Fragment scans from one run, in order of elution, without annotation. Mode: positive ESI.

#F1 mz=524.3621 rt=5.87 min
218.198 40
331.323 53
337.098 45
481.371 42
521.337 53
521.377 69
522.386 47
522.478 47
522.598 551
524.361 999

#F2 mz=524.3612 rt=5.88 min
85.095 63
149.101 59
277.218 73
312.221 61
365.270 65
483.349 67
521.378 105
522.459 93
522.600 999
524.363 969

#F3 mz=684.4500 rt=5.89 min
297.027 81
315.031 74
365.141 64
366.138 93
367.146 59
680.935 176
681.444 138
681.493 55
682.488 96
684.452 999

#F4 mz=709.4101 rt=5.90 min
108.085 118
117.088 207
175.129 126
233.176 136
337.102 264
365.137 999
366.143 191
707.400 137
707.494 116
709.413 635

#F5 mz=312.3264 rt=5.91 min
115.964 61
149.057 173
171.974 68
175.965 30
187.107 36
189.124 29
211.163 52
256.272 36
293.167 46
312.325 999

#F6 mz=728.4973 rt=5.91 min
337.105 999
338.107 173
339.110 34
724.970 79
725.967 38
728.495 428

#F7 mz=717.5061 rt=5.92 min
117.087 821
157.102 539
175.130 370
186.123 999
215.143 483
244.163 756
273.193 465
302.206 446
447.298 483
621.419 401

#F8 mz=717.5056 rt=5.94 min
81.025 339
117.087 586
157.102 447
175.131 359
186.121 999
215.145 758
244.165 836
273.187 774
447.293 427
563.378 414

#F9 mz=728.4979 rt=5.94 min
117.087 17
233.181 16
273.190 23
337.105 39
563.374 15
717.506 14
724.968 50
725.475 40
726.515 21
728.495 999

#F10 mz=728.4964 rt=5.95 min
117.086 21
215.149 23
337.104 27
389.260 18
415.354 17
724.965 42
725.477 33
725.981 23
726.518 18
728.497 999

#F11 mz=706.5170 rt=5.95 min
108.082 788
117.087 588
137.103 446
166.127 339
175.131 820
204.153 541
233.176 639
365.136 999
366.139 250
702.957 420

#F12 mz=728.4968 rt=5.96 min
186.119 17
215.145 15
273.185 15
291.220 15
331.227 14
337.105 24
365.134 15
724.982 17
726.479 27
728.496 999

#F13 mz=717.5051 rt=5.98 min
117.088 797
175.130 600
186.121 719
215.143 846
244.165 413
273.188 566
389.252 419
713.469 491
713.976 791
714.486 999

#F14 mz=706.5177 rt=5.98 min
87.039 102
101.091 101
117.087 234
137.106 139
157.118 100
166.128 152
175.130 177
204.150 128
233.176 332
365.136 999

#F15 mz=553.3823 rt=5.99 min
550.629 952
551.634 450
553.381 999

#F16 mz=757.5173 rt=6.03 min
337.112 49
365.137 51
445.230 63
754.486 46
755.039 45
755.457 43
755.528 53
755.580 93
756.005 59
757.517 999

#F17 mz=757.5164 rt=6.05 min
117.089 21
195.146 24
233.175 43
445.237 49
720.498 22
754.594 22
755.022 38
755.554 44
755.585 42
757.519 999

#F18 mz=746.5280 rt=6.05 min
81.026 312
117.087 562
157.118 321
186.122 491
215.145 462
244.171 689
273.186 644
505.333 403
737.500 369
744.845 999

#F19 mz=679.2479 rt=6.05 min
337.105 500
338.106 182
339.116 31
365.137 999
366.139 309
677.458 53

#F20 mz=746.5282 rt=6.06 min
117.088 461
175.132 554
186.123 999
215.143 949
233.171 497
244.165 664
273.185 782
447.297 478
563.378 419
744.844 608

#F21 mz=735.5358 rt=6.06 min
99.078 491
108.082 941
115.073 463
117.087 818
137.103 359
175.131 897
204.154 647
233.174 999
262.192 435
291.218 608

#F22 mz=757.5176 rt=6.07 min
115.072 22
117.088 31
175.131 16
273.186 19
302.213 21
445.235 23
754.574 19
755.038 22
755.534 18
757.519 999

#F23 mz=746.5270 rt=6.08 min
117.087 486
157.120 438
175.132 398
186.122 999
215.144 477
244.166 837
273.187 724
302.210 456
505.334 297
744.845 385

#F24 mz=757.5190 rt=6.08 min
157.122 14
215.143 15
233.175 13
313.201 12
337.106 20
755.037 13
755.488 17
755.534 25
755.599 16
757.519 999

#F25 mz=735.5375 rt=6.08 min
108.082 475
115.071 541
117.089 751
137.104 667
166.126 451
175.131 749
195.149 341
204.151 718
233.175 999
291.218 300

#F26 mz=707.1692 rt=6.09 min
257.184 39
269.085 44
365.138 999
366.138 301
367.146 65
367.218 46
704.531 60
705.401 94
705.475 117
707.166 164

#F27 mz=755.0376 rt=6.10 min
115.072 693
326.965 486
337.101 999
505.336 621
591.454 477
747.537 567
751.587 495
752.532 495
753.517 954
755.046 900

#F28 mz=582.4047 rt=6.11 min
137.089 25
298.280 28
308.267 30
337.096 26
425.179 24
558.014 42
579.663 44
580.322 24
580.490 26
582.404 999

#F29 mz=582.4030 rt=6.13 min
115.107 19
185.137 19
214.158 39
243.177 17
301.186 19
318.162 17
423.361 23
558.022 22
579.418 19
582.403 999

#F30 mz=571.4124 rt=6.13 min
115.109 671
117.088 465
173.152 999
185.132 408
214.154 789
231.194 294
243.177 223
337.105 200
429.281 248
569.444 235

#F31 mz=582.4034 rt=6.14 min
170.981 16
337.090 15
429.384 16
558.010 36
561.497 35
579.384 27
579.425 17
579.656 15
580.423 17
582.402 999

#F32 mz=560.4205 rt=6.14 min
115.108 382
117.087 999
118.090 183
173.152 345
174.142 166
175.109 96
175.133 278
228.124 81
233.176 172
291.208 104

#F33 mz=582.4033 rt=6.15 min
115.109 12
173.152 12
185.133 14
360.059 11
475.998 11
558.017 18
579.351 16
579.419 28
579.631 13
582.402 999

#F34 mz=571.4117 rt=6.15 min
81.025 608
115.107 476
117.085 280
173.153 999
185.132 615
214.155 511
231.192 416
289.240 268
369.260 277
569.437 684

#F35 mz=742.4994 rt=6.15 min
175.132 99
243.160 101
299.077 130
425.218 90
717.356 86
739.550 123
740.017 114
740.511 114
740.735 83
742.493 999

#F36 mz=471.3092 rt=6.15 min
127.145 75
221.150 101
261.114 78
295.068 95
325.221 81
431.207 87
469.208 101
469.372 104
469.555 84
471.307 999

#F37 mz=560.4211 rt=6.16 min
115.110 506
116.114 122
117.088 999
166.126 196
173.152 457
175.130 855
176.132 127
231.198 138
233.174 711
303.156 119

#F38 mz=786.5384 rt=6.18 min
273.184 46
365.132 213
366.143 104
783.544 106
783.876 166
784.059 77
784.204 89
784.540 116
784.882 83
786.539 999

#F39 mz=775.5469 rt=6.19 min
99.075 396
101.091 319
117.087 661
175.130 999
186.122 997
215.145 755
244.166 736
273.186 979
389.249 361
737.497 477

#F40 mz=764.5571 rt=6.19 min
108.082 260
117.088 780
137.104 243
166.126 643
175.130 999
195.148 291
204.154 361
233.177 739
262.198 363
291.219 243

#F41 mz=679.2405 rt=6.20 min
248.161 32
337.103 424
338.110 94
365.135 999
366.138 220
677.481 41

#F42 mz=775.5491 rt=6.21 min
117.088 721
175.130 667
186.122 956
215.145 999
233.173 480
244.166 944
273.189 680
302.207 513
447.293 649
563.374 513

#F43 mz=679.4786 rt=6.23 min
247.828 42
337.105 529
338.106 131
339.110 38
365.135 999
366.140 296
367.146 49
438.290 46
677.474 31
677.504 38

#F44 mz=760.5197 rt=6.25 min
87.039 405
99.075 352
108.082 602
117.088 972
137.104 470
157.119 356
166.125 636
175.131 710
204.153 764
233.174 999

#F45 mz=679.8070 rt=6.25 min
175.133 30
244.168 31
267.176 34
337.105 428
338.106 118
365.136 999
366.140 246
367.138 38
467.303 36
603.446 65

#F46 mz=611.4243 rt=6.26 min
87.041 19
119.086 21
175.119 20
217.105 20
301.213 20
337.099 20
467.817 20
608.983 23
609.486 26
611.424 999

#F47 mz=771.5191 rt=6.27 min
117.088 392
157.122 230
175.130 201
215.148 242
273.186 244
389.251 225
447.288 268
505.332 299
769.676 321
771.515 999

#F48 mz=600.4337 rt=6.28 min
81.026 556
99.079 244
108.083 258
115.107 999
117.088 465
173.152 999
185.133 618
214.153 671
231.198 311
243.174 902

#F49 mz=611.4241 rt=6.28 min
117.088 24
173.152 34
214.147 20
295.149 24
300.305 28
365.141 20
425.378 34
558.018 21
609.516 23
611.423 999

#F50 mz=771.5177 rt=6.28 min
115.072 210
215.143 200
233.172 163
244.165 163
273.186 206
302.202 164
447.288 172
691.489 130
769.683 270
771.519 999

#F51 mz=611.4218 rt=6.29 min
173.151 32
205.194 28
337.104 18
423.366 18
425.378 23
608.959 29
609.419 16
609.454 35
609.533 17
611.423 999

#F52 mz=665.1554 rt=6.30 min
108.084 325
115.070 247
117.088 999
166.121 325
175.131 906
195.153 244
233.171 523
551.319 274
607.397 247
663.459 543

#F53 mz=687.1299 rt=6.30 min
117.089 83
233.191 65
302.708 54
411.355 64
447.294 94
525.351 72
680.482 50
685.442 248
685.509 60
687.133 999

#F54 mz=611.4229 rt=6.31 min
115.108 24
173.151 18
185.133 23
243.178 17
267.154 16
423.358 28
507.907 15
609.159 17
609.491 19
611.423 999

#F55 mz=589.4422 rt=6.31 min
115.109 726
117.087 999
137.094 157
173.152 687
175.130 699
233.173 330
291.213 200
411.352 212
586.046 263
587.427 242

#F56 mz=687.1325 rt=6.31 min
159.134 71
175.126 77
313.264 67
337.105 75
357.202 68
672.352 61
684.644 75
685.432 451
685.587 64
687.139 999

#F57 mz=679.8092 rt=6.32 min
186.121 44
247.829 57
337.104 487
338.109 100
365.136 999
366.141 187
367.142 38
438.289 42

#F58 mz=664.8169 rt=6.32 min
108.083 410
117.087 999
137.103 597
175.131 498
233.175 520
495.264 719
551.330 658
552.331 486
607.394 513
608.402 491

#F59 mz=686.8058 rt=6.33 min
108.083 83
117.086 72
166.125 87
175.130 90
261.129 72
390.247 69
582.198 68
674.090 68
683.470 61
686.802 999

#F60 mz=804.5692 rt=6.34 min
99.076 399
117.088 893
175.132 714
186.123 665
215.144 687
233.175 999
244.167 847
273.190 863
448.301 342
505.333 633

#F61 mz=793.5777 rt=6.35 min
108.083 391
117.087 683
137.103 338
166.126 261
175.132 999
204.151 376
233.174 992
262.194 445
291.214 261
367.270 264

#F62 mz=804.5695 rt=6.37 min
117.088 758
175.130 753
186.120 576
215.143 664
244.166 999
273.187 771
331.225 738
447.291 828
621.417 579
801.039 540

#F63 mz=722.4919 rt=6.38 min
439.202 85
495.267 179
551.327 269
552.334 125
607.392 387
608.397 170
663.454 999
664.458 462
665.456 87
685.435 210

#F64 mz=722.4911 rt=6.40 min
495.268 193
551.330 330
552.333 127
607.393 534
608.394 189
663.454 999
664.457 509
665.466 119
685.437 260
686.441 95

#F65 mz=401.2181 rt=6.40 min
105.028 112
115.961 137
352.678 999
353.178 430
353.670 192
357.990 126
361.183 101
378.999 128
399.252 126
399.309 485

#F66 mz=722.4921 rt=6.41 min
439.204 68
495.266 161
551.329 188
552.330 65
607.392 269
608.396 111
663.455 999
664.457 464
665.458 100
685.438 140

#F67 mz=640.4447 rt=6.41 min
200.171 35
272.941 37
273.187 51
325.183 48
325.201 47
337.106 98
411.361 53
637.524 66
638.544 41
640.445 999

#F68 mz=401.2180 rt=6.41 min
163.074 197
263.053 125
352.678 999
353.178 207
353.678 393
357.991 140
361.201 202
367.972 128
389.706 166
399.310 685

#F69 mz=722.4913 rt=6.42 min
495.267 109
551.328 177
552.332 71
607.391 264
608.394 100
663.453 999
664.457 454
665.462 108
685.437 185
686.435 50

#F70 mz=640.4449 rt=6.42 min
325.206 37
330.748 31
337.105 63
338.103 24
353.208 30
411.356 39
637.541 34
637.964 23
638.482 23
640.445 999

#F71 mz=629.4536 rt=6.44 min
81.025 415
115.106 720
117.086 411
173.152 999
175.133 158
185.133 482
214.152 507
231.194 267
233.174 265
243.173 193

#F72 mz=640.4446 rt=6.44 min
117.087 21
301.218 24
325.198 28
337.101 41
338.112 23
618.512 24
629.457 25
637.463 29
637.967 23
640.443 999

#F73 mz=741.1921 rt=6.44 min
225.043 243
239.093 327
281.051 226
299.062 999
301.060 235
359.033 184
415.035 188
429.091 213
503.105 446
504.110 369

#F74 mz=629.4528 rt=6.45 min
81.025 408
115.108 749
117.086 555
173.152 991
175.131 208
185.132 664
214.154 999
231.197 269
243.178 355
289.238 276

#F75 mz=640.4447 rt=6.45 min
117.086 25
117.104 25
214.159 35
325.196 52
337.118 25
377.316 17
579.612 16
638.474 34
638.542 18
640.444 999

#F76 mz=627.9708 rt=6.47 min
81.025 599
115.107 698
117.087 426
173.151 999
185.131 432
214.154 672
231.195 298
243.177 298
606.635 259
625.023 346

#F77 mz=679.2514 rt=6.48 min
115.071 35
117.088 44
267.179 46
273.186 39
337.104 453
338.106 119
365.137 999
366.139 229
367.142 52
380.752 35

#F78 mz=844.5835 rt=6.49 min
108.086 59
117.089 56
123.119 55
175.128 107
399.296 64
737.500 52
841.575 61
842.094 65
842.590 71
844.576 999

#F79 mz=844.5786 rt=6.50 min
175.130 52
185.119 42
233.179 36
291.219 44
337.246 48
349.257 40
842.571 43
842.613 37
843.070 51
844.583 999

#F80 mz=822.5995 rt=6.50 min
99.076 509
115.071 471
117.088 946
157.119 605
175.134 999
204.153 423
233.172 888
262.199 461
291.217 519
496.340 350

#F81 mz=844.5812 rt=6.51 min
101.094 33
175.127 32
215.146 32
365.131 28
563.378 26
841.591 29
842.110 60
842.601 27
842.629 30
844.581 999

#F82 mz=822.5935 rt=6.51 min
108.081 631
115.071 323
117.088 985
157.122 553
166.127 373
175.132 999
204.152 670
233.174 693
262.193 404
291.214 320

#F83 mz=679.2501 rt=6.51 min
175.133 42
337.103 507
338.109 118
365.137 999
366.140 171
367.139 59
438.286 46

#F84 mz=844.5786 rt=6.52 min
117.088 33
273.192 22
331.219 25
389.252 28
505.333 25
841.088 29
842.108 39
842.601 76
843.050 27
844.581 999

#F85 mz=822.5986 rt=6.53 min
87.039 443
101.090 396
108.082 342
115.072 353
117.087 841
157.118 387
175.131 997
233.174 999
262.196 686
291.217 387

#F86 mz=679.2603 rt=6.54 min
337.106 416
338.113 92
365.137 999
366.141 266
367.141 40

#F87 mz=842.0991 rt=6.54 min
117.087 389
157.123 341
159.135 312
175.133 639
311.729 226
365.149 245
447.290 274
505.330 447
563.390 298
842.108 999

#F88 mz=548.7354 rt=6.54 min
108.083 999
115.069 349
115.958 201
117.088 835
137.111 222
175.131 391
233.176 248
298.345 507
337.107 719
546.406 222

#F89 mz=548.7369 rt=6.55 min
99.076 263
108.083 796
115.076 390
117.086 999
118.087 271
137.104 386
175.131 780
195.144 334
337.106 486
367.270 267

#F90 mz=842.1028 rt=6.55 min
87.040 562
117.089 784
137.105 466
175.133 658
215.147 858
291.219 954
302.208 607
737.485 666
839.662 636
842.104 999

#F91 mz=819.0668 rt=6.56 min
101.091 561
108.085 262
117.086 652
157.121 388
175.130 771
204.153 330
233.173 999
262.194 484
291.218 274
291.715 289

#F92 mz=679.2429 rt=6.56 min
267.178 31
337.105 447
338.106 100
365.135 999
366.141 196
367.137 30

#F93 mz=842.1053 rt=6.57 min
101.092 280
117.087 236
175.128 274
186.116 253
244.166 289
563.380 239
621.411 212
679.458 242
839.652 265
842.103 999

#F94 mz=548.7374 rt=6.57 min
83.080 248
87.038 212
108.082 999
115.069 243
117.088 476
166.123 321
175.132 461
176.136 290
337.105 632
545.370 243

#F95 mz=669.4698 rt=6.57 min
173.148 68
206.136 71
273.187 92
365.132 122
366.113 60
666.524 63
666.985 65
667.450 71
667.547 127
669.468 999

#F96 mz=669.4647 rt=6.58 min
117.088 46
137.103 80
175.130 44
233.171 58
291.216 49
325.203 53
365.134 112
667.510 54
667.554 152
669.462 999

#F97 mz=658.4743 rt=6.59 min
81.025 372
115.107 434
117.088 325
173.150 617
175.129 280
214.154 999
217.106 218
231.194 399
272.196 548
655.517 202

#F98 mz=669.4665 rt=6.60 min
108.083 42
117.090 60
166.127 48
173.152 40
175.132 79
233.175 44
365.150 43
667.481 39
667.536 35
669.465 999

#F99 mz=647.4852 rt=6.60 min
115.109 99
117.087 108
173.153 53
175.135 67
233.172 63
291.217 47
337.106 999
338.109 106

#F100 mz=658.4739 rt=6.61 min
81.027 391
115.108 792
117.087 476
173.150 585
175.134 219
185.133 698
214.153 999
231.198 409
243.172 523
289.238 212

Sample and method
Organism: Homo sapiens
Mass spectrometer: maXis
Study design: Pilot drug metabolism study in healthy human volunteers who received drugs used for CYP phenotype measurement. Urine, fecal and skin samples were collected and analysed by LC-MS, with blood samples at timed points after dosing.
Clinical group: healthy
Material: skin
Study: DrugMetabolism
